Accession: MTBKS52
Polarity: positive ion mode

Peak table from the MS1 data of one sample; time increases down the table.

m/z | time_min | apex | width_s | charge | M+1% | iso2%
143.959 | 6.77 | 1.5e1 | 4 | - | - | -
143.033 | 6.78 | 5.1e0 | 5 | - | - | -
147.942 | 6.78 | 4.1e0 | 3 | - | - | -
184.979 | 6.79 | 1.2e1 | 4 | - | - | -
117.936 | 6.79 | 6.0e0 | 7 | - | - | -
130.006 | 6.80 | 1.1e1 | 5 | - | - | -
110.517 | 6.80 | 4.1e0 | 7 | - | - | -
114.070 | 6.80 | 4.1e0 | 2 | - | - | -
301.881 | 6.80 | 4.1e0 | 4 | - | - | -
158.005 | 6.82 | 2.0e1 | 14 | - | - | -
208.937 | 6.82 | 5.1e0 | 4 | - | - | -
111.519 | 6.83 | 1.1e1 | 7 | - | - | -
102.012 | 6.84 | 8.5e0 | 5 | - | - | -
100.009 | 6.84 | 4.1e0 | 8 | - | - | -
943.351 | 6.85 | 2.0e0 | 6 | - | - | -
145.931 | 6.86 | 1.2e1 | 5 | - | - | -
159.963 | 6.88 | 1.7e1 | 4 | - | - | -
110.020 | 6.88 | 2.7e1 | 21 | - | - | -
117.932 | 6.88 | 9.0e0 | 6 | - | - | -
112.125 | 6.88 | 2.0e0 | 4 | - | - | -
117.966 | 6.89 | 6.9e0 | 4 | - | - | -
165.983 | 6.90 | 5.1e0 | 6 | - | - | -
101.505 | 6.90 | 5.1e0 | 3 | - | - | -
171.995 | 6.91 | 1.9e1 | 10 | - | - | -
130.006 | 6.91 | 1.1e1 | 6 | - | - | -
102.016 | 6.92 | 1.0e1 | 5 | - | - | -
139.014 | 6.93 | 4.1e0 | 3 | - | - | -
111.983 | 6.93 | 2.3e1 | 12 | - | - | -
143.959 | 6.93 | 8.1e0 | 4 | - | - | -
151.954 | 6.93 | 4.1e0 | 5 | - | - | -
790.245 | 6.94 | 3.0e0 | 3 | - | - | -
113.020 | 6.94 | 3.0e0 | 5 | - | - | -
154.992 | 6.95 | 1.8e1 | 8 | - | - | -
117.939 | 6.95 | 9.0e0 | 8 | - | - | -
171.148 | 6.96 | 3.0e0 | 3 | - | - | -
599.300 | 6.97 | 3.6e1 | 4 | - | - | -
149.958 | 6.97 | 8.1e0 | 4 | - | - | -
112.517 | 6.97 | 7.1e0 | 6 | - | - | -
184.982 | 6.98 | 1.1e1 | 5 | - | - | -
117.962 | 6.98 | 1.0e1 | 5 | - | - | -
